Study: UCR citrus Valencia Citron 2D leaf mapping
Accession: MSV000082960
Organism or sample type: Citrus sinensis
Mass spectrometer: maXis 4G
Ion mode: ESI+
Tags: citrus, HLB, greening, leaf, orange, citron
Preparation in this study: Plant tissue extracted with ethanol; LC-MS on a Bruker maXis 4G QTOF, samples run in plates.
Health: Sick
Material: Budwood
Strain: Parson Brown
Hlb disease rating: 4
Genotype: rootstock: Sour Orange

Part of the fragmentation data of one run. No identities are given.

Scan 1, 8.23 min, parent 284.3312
195.1705 6
200.9428 7
224.8851 7
230.9333 7
243.1382 8
251.9057 7
252.1156 8
260.9120 9
271.9451 8
284.3301 100

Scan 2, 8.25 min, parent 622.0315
314.7863 10
338.1050 10
372.9183 12
421.3399 10
444.8253 10
477.9943 10
491.5745 9
540.0101 14
619.4347 17
622.0268 100

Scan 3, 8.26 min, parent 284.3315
89.0603 8
210.9222 8
240.9473 12
245.0783 8
262.1031 12
269.9159 14
270.9269 9
277.9930 7
282.2696 12
284.3323 100

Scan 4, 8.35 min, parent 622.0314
211.9563 18
311.9038 16
439.4911 16
476.0044 19
491.2444 23
554.9647 15
584.7593 16
619.4460 59
620.4528 23
622.0284 100

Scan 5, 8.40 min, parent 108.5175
89.4982 12
98.0187 11
98.5120 100
99.0149 8

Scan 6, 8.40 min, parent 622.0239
383.2713 12
401.8641 12
433.4784 10
539.9961 12
552.2213 10
562.4443 11
590.5244 13
619.4421 31
620.4384 13
622.0300 100

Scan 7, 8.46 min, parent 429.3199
135.1187 7
204.9789 8
319.8651 8
340.8970 9
341.0020 9
342.3722 8
369.8665 9
382.1845 10
389.6797 10
429.3211 100

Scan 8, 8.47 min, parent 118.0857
116.9722 24
117.9617 21
118.0851 100
118.1108 8

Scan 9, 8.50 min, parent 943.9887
175.1279 13
291.8141 16
303.8820 13
331.8440 19
438.3651 12
577.7495 13
689.8660 13
807.6649 17
908.5103 13
943.9959 100

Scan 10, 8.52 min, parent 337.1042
169.9444 19
243.9202 20
277.9704 13
294.9549 13
308.9034 25
309.6981 15
310.9310 13
313.8960 13
334.4087 13
337.1026 100

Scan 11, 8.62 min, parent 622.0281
214.9271 15
220.9593 16
353.0279 15
448.7786 16
491.7953 19
521.1387 15
540.0143 17
619.4275 29
620.4390 17
622.0303 100

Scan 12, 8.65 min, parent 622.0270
84.0915 17
136.9236 21
311.9522 14
393.9691 15
413.9735 18
448.0645 14
515.3928 14
524.1304 15
619.4049 18
622.0331 100

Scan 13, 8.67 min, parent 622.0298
292.9336 10
364.9841 10
370.8498 11
426.8174 11
428.8598 11
438.7516 14
486.8093 10
515.7783 11
589.2192 11
622.0269 100

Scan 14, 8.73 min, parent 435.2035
216.9335 11
301.8279 11
355.0547 14
364.3650 10
365.8676 11
387.7485 11
393.8577 14
414.8831 11
424.2475 11
435.1999 100

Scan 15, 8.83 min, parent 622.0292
323.8502 11
409.9915 10
422.3484 11
507.8179 8
519.2401 8
544.4597 10
558.0291 17
578.0516 9
604.9254 8
622.0312 100

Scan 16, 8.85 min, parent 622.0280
248.9136 11
287.9436 13
402.8210 14
540.0074 21
547.2997 13
558.7629 13
581.8109 16
584.4766 14
619.4306 12
622.0305 100

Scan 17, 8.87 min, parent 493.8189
246.1203 6
251.0537 7
254.1611 7
293.6933 7
339.7164 6
379.7364 8
419.4416 6
423.1712 7
437.7901 6
493.8201 100

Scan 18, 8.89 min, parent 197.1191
81.0691 9
82.9800 16
149.0149 12
150.9559 12
166.9680 11
167.0250 11
170.0411 16
174.9733 100
179.9608 13
187.0284 14

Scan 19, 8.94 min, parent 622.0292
342.4031 9
409.8717 10
440.8209 12
489.0600 10
491.1250 11
526.4539 14
552.7670 10
556.8403 9
619.4509 19
622.0317 100

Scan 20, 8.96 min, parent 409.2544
305.8488 12
333.8494 13
344.2067 12
354.3623 12
366.1854 15
370.8780 13
374.0121 13
385.1005 16
387.8694 14
409.2557 100

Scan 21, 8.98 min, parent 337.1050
107.0931 12
170.9962 9
258.9045 8
266.7082 11
292.8895 9
304.0584 10
308.9055 15
314.1929 9
323.3905 8
337.1039 100

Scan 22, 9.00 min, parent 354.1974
75.0243 13
84.9628 11
243.1285 12
267.1617 14
285.1158 18
285.1777 42
303.1849 100
321.1602 13
322.2480 12
332.2135 14

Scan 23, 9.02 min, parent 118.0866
85.9514 6
118.0869 100

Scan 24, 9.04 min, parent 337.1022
165.1682 10
193.0221 12
212.9236 13
277.2171 10
302.9119 9
305.3703 11
308.9067 14
316.0956 12
319.0614 11
337.1064 100

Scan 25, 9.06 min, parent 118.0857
76.9323 9
118.0870 100

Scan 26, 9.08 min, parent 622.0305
115.9674 13
260.9208 16
305.8394 12
309.9461 12
430.7957 11
477.0096 13
540.0092 31
596.2369 14
601.4203 15
622.0314 100

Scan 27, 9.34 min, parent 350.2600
95.0833 5
112.0276 5
130.9981 6
231.1249 5
231.1438 5
306.8964 5
313.2059 7
313.2584 7
331.2177 23
350.2571 100

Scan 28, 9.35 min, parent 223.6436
131.0030 8
143.9604 7
149.0105 24
167.0203 9
176.9804 7
184.9928 10
194.1268 28
199.9964 9
203.1303 31
212.1344 100

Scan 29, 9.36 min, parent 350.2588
112.0302 7
131.0008 8
223.0458 6
239.2356 8
255.0120 4
313.2051 6
313.2790 7
331.2151 16
332.2851 5
350.2591 100

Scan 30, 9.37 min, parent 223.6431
125.1395 24
131.0050 52
138.0829 27
149.0143 64
178.8183 31
179.1294 82
188.1353 28
190.1412 39
203.1302 57
212.1373 100

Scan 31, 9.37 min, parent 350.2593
85.1005 9
118.9685 11
130.9992 10
167.0226 11
212.1381 12
239.2334 11
313.2052 10
331.2120 21
331.2801 13
350.2583 100

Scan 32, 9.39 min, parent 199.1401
133.0251 28
141.0692 35
159.0260 31
169.0050 31
174.9753 100
176.9703 45
188.1326 30
190.0725 25
190.1289 31
197.1419 43

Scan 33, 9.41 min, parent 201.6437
112.0065 12
159.9598 11
171.9821 12
178.8560 12
179.1288 96
184.0597 16
188.1341 100
189.1318 12
190.1361 45
199.1423 47

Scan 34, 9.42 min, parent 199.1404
108.0869 20
133.9663 29
155.9753 27
158.9466 26
165.9986 20
173.9270 28
174.9716 100
179.1303 26
190.1341 35
192.9792 22

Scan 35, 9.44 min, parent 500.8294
287.3467 2
302.6907 3
373.7496 4
420.3292 2
422.7980 3
461.8174 4
465.0311 3
468.7620 3
471.8315 2
500.8302 100

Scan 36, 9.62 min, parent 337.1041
155.9507 14
162.9765 17
200.9980 13
205.0603 12
269.1056 13
271.2973 13
304.1951 25
330.7912 15
335.1867 15
337.1090 100

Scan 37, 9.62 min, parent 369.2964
190.8908 15
194.2114 7
200.0722 8
223.9474 6
331.8705 8
348.4123 7
358.8448 7
367.1869 6
367.3830 8
369.2966 100

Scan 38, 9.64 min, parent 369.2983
272.8780 8
274.9072 8
286.8026 8
321.9071 15
326.8456 10
334.8896 7
335.0108 9
335.3575 8
339.3844 11
369.2985 100

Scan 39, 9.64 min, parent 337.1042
111.1210 12
170.9671 13
222.8629 9
243.8598 9
255.8219 9
261.9442 10
295.0423 15
313.3850 10
321.3240 10
337.1049 100

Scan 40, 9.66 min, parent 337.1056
133.0742 11
143.0348 13
183.1687 11
265.0902 11
276.8938 15
286.8761 13
299.8989 12
305.8946 17
322.0710 13
337.1038 100

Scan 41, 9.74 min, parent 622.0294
204.1478 11
251.9350 19
371.9822 11
419.8443 11
460.8107 11
507.3237 11
540.0060 21
543.7786 13
552.7172 12
622.0289 100

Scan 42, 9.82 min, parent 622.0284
146.0376 17
167.9364 10
291.8224 11
425.3721 12
447.7032 10
476.7870 10
516.3432 12
537.4645 10
619.3649 16
622.0282 100

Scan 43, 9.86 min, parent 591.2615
460.2245 12
461.2313 8
472.2286 8
473.2336 8
487.2490 18
505.2256 13
518.2538 8
533.2614 16
534.2554 8
591.2599 100

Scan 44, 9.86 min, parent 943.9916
214.0955 13
243.1706 12
591.0301 15
593.3320 15
625.6967 15
640.6913 12
698.2354 14
794.2382 14
859.1252 14
943.9926 100

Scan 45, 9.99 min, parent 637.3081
163.0225 2
227.0485 3
337.0241 11
338.0379 2
393.0827 14
525.1777 11
581.1747 3
581.2393 45
582.2517 12
637.3043 100

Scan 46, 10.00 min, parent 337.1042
139.0090 14
145.0134 16
174.7974 16
218.0377 13
241.2151 44
261.0599 19
335.1112 21
335.1508 15
335.1828 100
337.1075 96

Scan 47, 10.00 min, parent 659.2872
183.0210 7
225.1097 8
240.0513 7
444.3012 8
496.8133 8
535.7670 7
552.3439 7
598.6971 8
639.3202 12
659.2875 100

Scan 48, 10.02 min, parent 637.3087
242.2246 15
337.0410 26
393.0802 23
525.1825 19
578.3804 9
578.8720 9
579.3340 11
581.2393 26
582.2392 21
637.3090 100

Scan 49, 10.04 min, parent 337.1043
159.0336 9
185.0125 21
203.0228 15
221.0340 9
241.2209 16
306.1676 9
321.1830 11
335.1760 100
335.3871 11
337.1024 85

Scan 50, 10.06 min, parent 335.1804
221.0359 17
224.0678 10
241.2119 24
243.0500 10
252.2305 10
292.8291 12
319.1206 10
324.0220 10
331.2115 23
335.1807 100

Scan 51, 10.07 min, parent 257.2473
85.1033 21
97.0959 19
152.9384 16
205.0524 22
216.1529 16
217.9391 14
229.0496 31
244.0674 20
251.9152 13
257.2438 100

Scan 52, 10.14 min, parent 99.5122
88.0040 100
88.0221 31
97.0088 77
98.0117 31

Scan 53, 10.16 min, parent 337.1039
187.2020 12
196.9142 10
234.9209 9
251.9070 11
258.9743 10
299.8953 14
300.0656 18
316.8689 11
335.1350 11
337.1065 100

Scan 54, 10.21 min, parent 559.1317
177.0573 5
186.1017 5
268.9924 3
371.0989 5
374.0940 5
403.4802 4
446.1422 4
451.4906 4
458.7635 7
559.1308 100

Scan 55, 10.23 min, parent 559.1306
223.0639 6
225.0470 6
301.0601 5
357.0676 9
371.0988 9
378.3100 5
433.9730 8
491.0892 6
500.8145 6
559.1307 100

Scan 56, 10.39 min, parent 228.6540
119.9765 37
142.9689 41
149.0096 87
163.9902 54
183.0856 44
187.0005 100
187.0396 37
187.0760 94
190.0433 35
213.0334 35

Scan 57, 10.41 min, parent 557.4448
131.0023 8
223.0491 10
245.1567 24
341.2368 15
359.2450 19
378.2896 100
378.7916 52
379.2948 8
415.2751 11
557.4442 38

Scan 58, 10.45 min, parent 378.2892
85.1036 6
93.0198 5
112.0280 8
131.0007 5
323.2172 5
341.2372 10
341.2996 15
359.2494 14
359.3106 8
378.2893 100

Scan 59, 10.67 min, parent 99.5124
74.9381 8
80.9949 23
88.0034 16
88.0237 27
97.0100 100
98.0062 15

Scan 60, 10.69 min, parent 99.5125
88.0029 28
96.5102 30
96.9786 23
97.0055 85
97.5073 27
99.5113 100

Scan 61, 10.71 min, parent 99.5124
79.0022 18
88.0024 28
92.0075 14
97.0085 100

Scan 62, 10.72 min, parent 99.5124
88.0064 39
88.0737 18
92.9459 17
97.0097 100

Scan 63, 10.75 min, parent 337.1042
118.8756 12
140.0663 10
218.9022 12
263.1021 12
281.0923 11
283.1240 16
317.2001 20
328.1870 12
335.1621 10
337.1032 100

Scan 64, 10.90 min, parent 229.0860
131.0470 47
158.0722 85
163.9526 58
165.9612 43
175.0344 68
186.9779 100
190.0024 43
213.0518 87
214.0574 60
226.0273 47

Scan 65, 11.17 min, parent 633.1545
181.0350 12
192.0122 12
222.9803 11
262.1632 12
287.0043 12
373.1004 13
475.3166 11
579.0447 11
630.2788 14
633.1503 100

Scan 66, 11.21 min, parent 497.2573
81.0346 21
81.0745 24
91.0405 20
332.1515 43
333.1591 20
335.1531 100
336.1529 52
337.1499 33
367.1458 27
497.2609 21

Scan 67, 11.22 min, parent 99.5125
88.0050 43
97.0099 100
98.0107 22

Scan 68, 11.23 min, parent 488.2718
109.0249 8
119.0861 7
167.0122 9
219.0232 12
317.1797 11
318.1658 9
322.0596 8
335.1859 29
349.1542 13
488.2739 100

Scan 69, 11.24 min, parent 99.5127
79.0032 52
82.0658 33
88.0011 49
97.0110 100
98.0085 30

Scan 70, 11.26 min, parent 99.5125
83.0623 31
88.0065 79
97.0080 67
98.0078 100

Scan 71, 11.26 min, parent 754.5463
130.0364 1
520.3306 1
592.5062 3
593.5022 1
634.5065 1
654.5730 1
682.0378 1
695.6661 1
752.5786 1
754.5469 100

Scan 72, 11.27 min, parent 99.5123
87.0053 16
88.0242 18
89.0031 11
96.0109 15
97.0115 100
98.0062 28

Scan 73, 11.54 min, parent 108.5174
97.0103 100
98.0177 63
100.0138 35
106.0108 40
106.0897 12

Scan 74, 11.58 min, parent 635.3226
417.2069 4
447.2137 3
460.2394 3
461.2304 4
533.2706 6
534.2516 4
561.2868 18
562.2870 3
563.3045 6
635.3245 100

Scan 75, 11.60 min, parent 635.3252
431.1976 2
433.2008 3
446.2111 2
447.2200 5
460.2254 3
461.2387 3
561.2830 12
562.2925 3
563.3010 4
635.3223 100

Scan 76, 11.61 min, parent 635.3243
446.2170 2
447.2313 4
460.2276 5
461.2384 4
533.2589 4
535.2630 3
561.2856 11
562.2909 3
563.3049 5
635.3228 100

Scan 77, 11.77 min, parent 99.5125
79.0019 14
88.0084 38
88.1034 9
97.0109 100

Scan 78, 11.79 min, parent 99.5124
74.9442 25
88.0054 33
89.0029 48
96.0100 20
97.0104 100
98.0044 28

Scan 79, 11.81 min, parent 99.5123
88.0039 40
89.9511 7
92.9481 7
94.9424 6
97.0101 100

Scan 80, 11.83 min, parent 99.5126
88.0055 23
92.9477 11
97.0098 100
98.0056 16

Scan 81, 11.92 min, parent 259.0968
177.0569 96
189.0522 68
192.0790 51
200.0621 55
212.9208 66
217.0836 85
229.0407 83
235.8949 60
242.1303 55
243.0644 100

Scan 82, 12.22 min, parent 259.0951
177.0603 11
189.0509 11
205.0432 22
214.9979 11
222.9177 13
229.0426 19
235.8929 17
244.0888 13
253.8572 10
259.0934 100

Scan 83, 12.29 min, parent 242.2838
99.0795 11
116.9641 7
162.0973 13
162.9113 8
172.0538 7
174.1012 9
189.0559 7
197.8554 16
211.0735 11
242.2814 100

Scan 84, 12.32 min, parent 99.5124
79.9984 21
84.9450 15
88.0033 33
89.0002 19
97.0085 100

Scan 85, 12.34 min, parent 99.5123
78.9995 23
88.0048 19
97.0116 100
98.0086 58

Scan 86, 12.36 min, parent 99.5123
88.0056 75
89.0016 13
97.0098 100

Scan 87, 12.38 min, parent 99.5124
88.0065 11
88.5013 9
97.0086 100
99.5130 23

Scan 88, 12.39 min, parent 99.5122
84.0935 11
88.0037 40
89.0017 14
97.0099 100
98.0086 19

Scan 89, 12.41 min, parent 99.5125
76.0636 44
88.0054 100
88.9962 32
97.0090 82
98.0085 24

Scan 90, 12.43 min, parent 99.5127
74.9372 10
88.0065 37
89.9492 7
97.0098 100
97.1028 16
98.0068 14

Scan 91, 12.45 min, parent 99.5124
88.0024 35
89.0018 12
97.0099 100

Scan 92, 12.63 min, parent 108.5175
86.5100 38
92.9463 34
95.5115 23
98.0137 59
98.5118 29
105.6807 15
108.5162 100

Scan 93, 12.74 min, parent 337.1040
144.0458 8
165.1617 9
246.0266 10
275.9204 7
297.1427 11
311.0593 7
312.9696 8
316.9010 8
327.8269 6
337.1036 100

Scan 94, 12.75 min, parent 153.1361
85.0412 11
105.0703 10
109.0721 8
111.0743 8
112.1105 14
121.0616 12
123.0565 10
124.0842 10
153.1394 100

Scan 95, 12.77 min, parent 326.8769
90.9756 100
158.9603 77
220.8741 36
233.9000 64
243.8772 35
261.9025 62
262.8995 32
279.9016 90
285.9119 28
298.1090 27

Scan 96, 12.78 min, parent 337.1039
83.0847 8
101.0724 8
185.0879 7
224.9040 7
269.8754 8
290.8777 7
296.3152 7
306.8770 7
308.8954 8
337.1011 100

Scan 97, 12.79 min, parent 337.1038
83.0859 5
107.9649 5
116.9691 5
190.9047 5
267.8735 6
334.9648 10
335.1617 6
335.2318 5
335.3100 8
337.1034 100

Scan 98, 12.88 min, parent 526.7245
184.8928 18
190.9012 100
206.8774 11
208.9156 34
282.7926 14
304.0340 15
363.8130 12
495.8827 15
519.5651 17
524.8102 12

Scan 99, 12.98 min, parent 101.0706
98.0075 12
101.0710 100

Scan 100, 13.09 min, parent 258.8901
90.9780 100
117.9591 23
176.1079 17
199.0927 18
205.1968 20
227.0692 18
229.0479 29
244.0595 18
253.9027 18
257.2854 19
